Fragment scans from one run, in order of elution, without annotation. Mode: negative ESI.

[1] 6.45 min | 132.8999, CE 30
115.920 : 100%
100.933 : 24%
132.900 : 23%
116.920 : 3%

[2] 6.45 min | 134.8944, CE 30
134.894 : 100%
117.917 : 1%

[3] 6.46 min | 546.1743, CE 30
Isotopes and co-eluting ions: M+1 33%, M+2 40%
410.272 : 100%
500.165 : 21%
134.894 : 20%
148.043 : 10%
152.996 : 9%
393.868 : 6%
62.927 : 6%
172.928 : 5%

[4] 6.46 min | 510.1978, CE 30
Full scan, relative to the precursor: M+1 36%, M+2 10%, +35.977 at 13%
100.933 : 100%
494.188 : 34%
101.933 : 33%
102.931 : 24%
447.192 : 17%
464.177 : 16%
99.009 : 15%
476.176 : 15%
232.939 : 13%
437.117 : 12%
432.184 : 9%
132.924 : 9%
116.928 : 8%
418.192 : 7%
204.945 : 7%
316.264 : 6%
156.924 : 6%
147.012 : 6%
445.193 : 6%
390.175 : 6%
462.158 : 6%
417.161 : 5%

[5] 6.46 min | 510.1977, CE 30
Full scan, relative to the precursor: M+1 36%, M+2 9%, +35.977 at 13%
100.933 : 100%
494.186 : 34%
101.934 : 33%
102.931 : 28%
99.009 : 21%
447.195 : 16%
464.176 : 16%
476.176 : 12%
232.940 : 10%
316.263 : 10%
432.183 : 10%
116.928 : 10%
148.918 : 8%
437.117 : 8%
132.923 : 8%
417.164 : 7%
462.157 : 7%
418.192 : 7%
445.193 : 7%
147.012 : 6%
204.946 : 6%
130.926 : 6%

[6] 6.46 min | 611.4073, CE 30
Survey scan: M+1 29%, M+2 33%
200.858 : 100%
116.928 : 83%
201.860 : 62%
564.535 : 52%
199.849 : 51%
465.304 : 48%
192.857 : 45%
79.997 : 40%

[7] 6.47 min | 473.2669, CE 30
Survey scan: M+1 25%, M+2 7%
61.988 : 100%
410.271 : 10%
175.040 : 3%
362.267 : 2%
267.117 : 2%
291.174 : 2%

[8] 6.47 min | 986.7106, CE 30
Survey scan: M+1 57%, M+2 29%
410.272 : 100%
148.043 : 12%
362.269 : 8%
411.274 : 5%
318.281 : 2%
116.928 : 1%

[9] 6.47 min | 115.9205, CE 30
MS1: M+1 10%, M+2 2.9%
115.920 : 100%
99.926 : 3%

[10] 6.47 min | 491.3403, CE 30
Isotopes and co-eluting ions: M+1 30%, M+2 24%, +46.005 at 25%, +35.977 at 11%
433.262 : 100%
434.265 : 4%

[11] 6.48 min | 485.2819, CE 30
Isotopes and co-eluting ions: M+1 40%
485.281 : 100%
100.933 : 5%
116.928 : 5%
53.921 : 4%
53.918 : 1%
212.890 : 1%
158.051 : 1%
117.928 : 1%
202.215 : 1%
175.923 : 1%
64.009 : 1%

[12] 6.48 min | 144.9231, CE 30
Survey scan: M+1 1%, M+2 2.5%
100.933 : 100%
144.923 : 2%
101.934 : 2%
116.928 : 1%

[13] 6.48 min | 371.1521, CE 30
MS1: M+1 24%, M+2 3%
100.933 : 100%
327.164 : 3%
325.149 : 1%
115.920 : 1%

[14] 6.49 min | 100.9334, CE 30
100.933 : 100%
99.926 : 1%

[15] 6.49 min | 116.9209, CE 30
99.926 : 100%

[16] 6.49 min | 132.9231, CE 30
115.920 : 100%
132.923 : 42%
100.933 : 21%
116.920 : 3%

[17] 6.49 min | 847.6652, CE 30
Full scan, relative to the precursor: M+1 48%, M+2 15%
271.227 : 100%
100.933 : 22%
144.923 : 12%
225.222 : 4%
272.231 : 2%
101.933 : 1%

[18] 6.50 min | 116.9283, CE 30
116.928 : 100%
99.926 : 2%

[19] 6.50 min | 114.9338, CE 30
114.934 : 100%
99.926 : 12%
97.931 : 1%

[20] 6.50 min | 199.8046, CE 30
199.805 : 100%
162.839 : 49%
164.836 : 47%
99.926 : 8%
92.866 : 1%
128.012 : 1%
142.995 : 1%

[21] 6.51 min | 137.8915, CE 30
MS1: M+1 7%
137.891 : 100%
60.950 : 1%
40.950 : 1%

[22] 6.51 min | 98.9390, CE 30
98.939 : 100%
97.931 : 1%

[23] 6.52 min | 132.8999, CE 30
115.920 : 100%
132.900 : 28%
100.933 : 23%
116.920 : 3%

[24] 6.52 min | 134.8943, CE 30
134.894 : 100%
134.866 : 2%
134.922 : 1%

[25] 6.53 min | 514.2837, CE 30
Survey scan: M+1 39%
514.284 : 100%
164.071 : 1%
378.301 : 1%
476.310 : 1%
280.145 : 1%

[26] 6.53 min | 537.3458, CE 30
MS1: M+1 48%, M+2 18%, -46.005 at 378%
61.988 : 100%
433.262 : 50%
100.934 : 11%
474.299 : 9%
340.331 : 6%
164.071 : 6%
339.324 : 5%
401.290 : 5%
434.263 : 4%
116.929 : 4%
455.311 : 4%
309.278 : 3%
420.158 : 3%

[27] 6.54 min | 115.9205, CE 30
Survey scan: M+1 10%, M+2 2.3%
115.920 : 100%
99.926 : 3%

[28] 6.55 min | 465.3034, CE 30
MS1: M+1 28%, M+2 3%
465.303 : 100%
96.960 : 8%

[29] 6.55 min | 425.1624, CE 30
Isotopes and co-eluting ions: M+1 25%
98.939 : 100%
97.931 : 65%
114.934 : 30%
425.163 : 15%
124.955 : 9%
82.944 : 7%
389.144 : 5%
140.950 : 5%
407.152 : 5%
218.996 : 5%
156.944 : 4%
237.006 : 4%
112.955 : 3%
155.937 : 3%
110.939 : 2%
250.014 : 2%
194.997 : 2%
81.937 : 2%
100.933 : 2%
383.354 : 2%
138.934 : 2%
259.027 : 2%

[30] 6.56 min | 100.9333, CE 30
100.933 : 100%
99.925 : 1%

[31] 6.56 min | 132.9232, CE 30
115.920 : 100%
132.923 : 43%
100.933 : 23%
116.920 : 3%

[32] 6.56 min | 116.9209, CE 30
99.926 : 100%

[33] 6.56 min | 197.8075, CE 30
197.808 : 100%
162.839 : 69%
160.842 : 24%
95.035 : 1%

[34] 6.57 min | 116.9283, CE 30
116.928 : 100%
99.926 : 1%

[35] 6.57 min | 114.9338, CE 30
114.934 : 100%
99.926 : 15%
97.931 : 2%

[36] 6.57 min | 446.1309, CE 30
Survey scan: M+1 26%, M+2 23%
118.899 : 100%
378.300 : 54%
119.907 : 20%
116.072 : 14%
410.153 : 5%
103.913 : 4%
446.130 : 3%
135.903 : 3%
123.045 : 2%
161.918 : 2%
141.936 : 2%
334.310 : 2%
378.362 : 2%
83.931 : 2%
99.926 : 2%
410.270 : 1%

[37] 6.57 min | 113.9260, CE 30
113.926 : 100%
97.931 : 3%
44.998 : 1%

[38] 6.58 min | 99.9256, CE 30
99.926 : 100%
83.931 : 3%

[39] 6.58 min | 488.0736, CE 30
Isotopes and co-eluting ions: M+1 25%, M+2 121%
160.842 : 100%
488.073 : 54%
453.104 : 7%
125.873 : 2%
100.934 : 2%
114.931 : 1%

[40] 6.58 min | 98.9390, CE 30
98.939 : 100%
97.931 : 1%

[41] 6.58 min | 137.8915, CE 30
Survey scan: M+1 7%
137.891 : 100%
136.892 : 5%
138.019 : 1%

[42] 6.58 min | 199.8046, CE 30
199.805 : 100%
162.839 : 48%
164.836 : 44%
99.926 : 6%
53.976 : 1%
157.994 : 1%
45.909 : 1%

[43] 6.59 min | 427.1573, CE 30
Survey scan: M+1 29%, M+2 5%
100.934 : 100%
101.934 : 83%
102.931 : 62%
99.926 : 59%
101.924 : 41%
116.072 : 40%
100.926 : 37%
116.928 : 32%
61.988 : 32%
118.926 : 18%
117.929 : 18%
222.991 : 13%
393.138 : 10%
260.240 : 10%
232.842 : 9%

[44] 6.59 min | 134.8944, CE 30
134.894 : 100%
117.918 : 1%

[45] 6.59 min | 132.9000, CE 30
115.920 : 100%
132.900 : 28%
100.933 : 23%
116.920 : 4%

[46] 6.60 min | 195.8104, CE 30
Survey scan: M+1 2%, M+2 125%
195.810 : 100%
160.842 : 86%
128.010 : 6%
158.846 : 2%

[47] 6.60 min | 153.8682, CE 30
153.868 : 100%
60.041 : 1%

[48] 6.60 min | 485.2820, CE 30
450.300 : 100%
164.071 : 53%
485.284 : 9%
147.045 : 7%
58.030 : 4%
451.302 : 3%
91.055 : 3%
259.242 : 2%
100.933 : 2%
54.033 : 2%
450.235 : 1%
158.846 : 1%
116.928 : 1%
314.250 : 1%

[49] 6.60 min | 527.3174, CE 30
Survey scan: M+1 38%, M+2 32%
433.263 : 100%
160.842 : 35%
527.310 : 22%
199.851 : 13%
80.965 : 8%
125.874 : 7%
100.933 : 7%

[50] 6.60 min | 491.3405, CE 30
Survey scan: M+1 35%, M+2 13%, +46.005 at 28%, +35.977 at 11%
435.261 : 100%
434.264 : 20%
436.262 : 4%
433.263 : 2%
96.960 : 1%

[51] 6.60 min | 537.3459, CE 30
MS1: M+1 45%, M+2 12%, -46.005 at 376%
433.262 : 100%
100.933 : 19%
434.264 : 7%
519.204 : 6%
101.934 : 5%
455.316 : 4%
472.209 : 4%
116.928 : 3%
99.009 : 3%
501.198 : 2%
196.895 : 2%
340.329 : 2%
144.925 : 2%
309.278 : 2%
140.012 : 2%
231.943 : 2%
442.183 : 2%
230.941 : 2%
147.012 : 1%
80.965 : 1%
343.279 : 1%
520.207 : 1%

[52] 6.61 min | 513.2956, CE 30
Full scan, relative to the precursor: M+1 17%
61.988 : 100%
450.298 : 9%
164.071 : 5%
57.033 : 4%
100.934 : 3%
203.210 : 1%

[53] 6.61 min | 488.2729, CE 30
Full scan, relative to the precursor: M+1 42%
450.300 : 100%
164.071 : 62%
452.307 : 19%
451.304 : 12%
160.842 : 7%
147.045 : 7%
91.055 : 6%
100.934 : 6%
165.075 : 5%
58.030 : 5%
406.313 : 3%
125.873 : 2%
256.140 : 2%
364.157 : 2%
311.881 : 2%
80.003 : 2%
73.921 : 2%

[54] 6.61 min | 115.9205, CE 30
115.920 : 100%
99.926 : 2%

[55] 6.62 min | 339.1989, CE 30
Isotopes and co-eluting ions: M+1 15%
339.197 : 100%
163.112 : 5%
271.225 : 2%
74.024 : 1%
201.085 : 1%

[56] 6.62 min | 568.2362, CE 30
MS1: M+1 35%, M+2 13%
116.928 : 100%
283.264 : 58%
533.223 : 29%
508.340 : 26%
325.258 : 12%
324.252 : 11%
119.908 : 6%
224.069 : 5%
100.934 : 5%
343.050 : 4%
383.081 : 4%
74.024 : 3%
354.810 : 3%
118.900 : 3%
261.885 : 2%

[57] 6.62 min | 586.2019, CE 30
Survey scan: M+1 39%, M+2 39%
450.300 : 100%
540.194 : 22%
164.071 : 14%
200.859 : 9%
201.859 : 6%
430.683 : 6%
159.085 : 6%
584.307 : 5%
415.079 : 5%

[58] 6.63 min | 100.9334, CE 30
100.933 : 100%
99.926 : 1%

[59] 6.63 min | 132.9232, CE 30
115.920 : 100%
132.923 : 43%
100.933 : 22%
116.920 : 3%

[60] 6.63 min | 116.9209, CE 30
99.926 : 100%

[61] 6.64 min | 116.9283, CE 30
116.928 : 100%
99.926 : 2%

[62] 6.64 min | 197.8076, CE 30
197.808 : 100%
162.839 : 63%
160.842 : 24%
97.945 : 1%

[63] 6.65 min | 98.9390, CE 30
98.939 : 100%
97.931 : 1%

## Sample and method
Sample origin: Mus musculus
Mass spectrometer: Thermo Orbitrap Exploris 120
Time: 8 weeks
Extract: 80% methanol-water
Treatment: saline control (gavage)
Material: ileal contents
Strain: C57BL/6J
Dose: 0 mg/kg
Title: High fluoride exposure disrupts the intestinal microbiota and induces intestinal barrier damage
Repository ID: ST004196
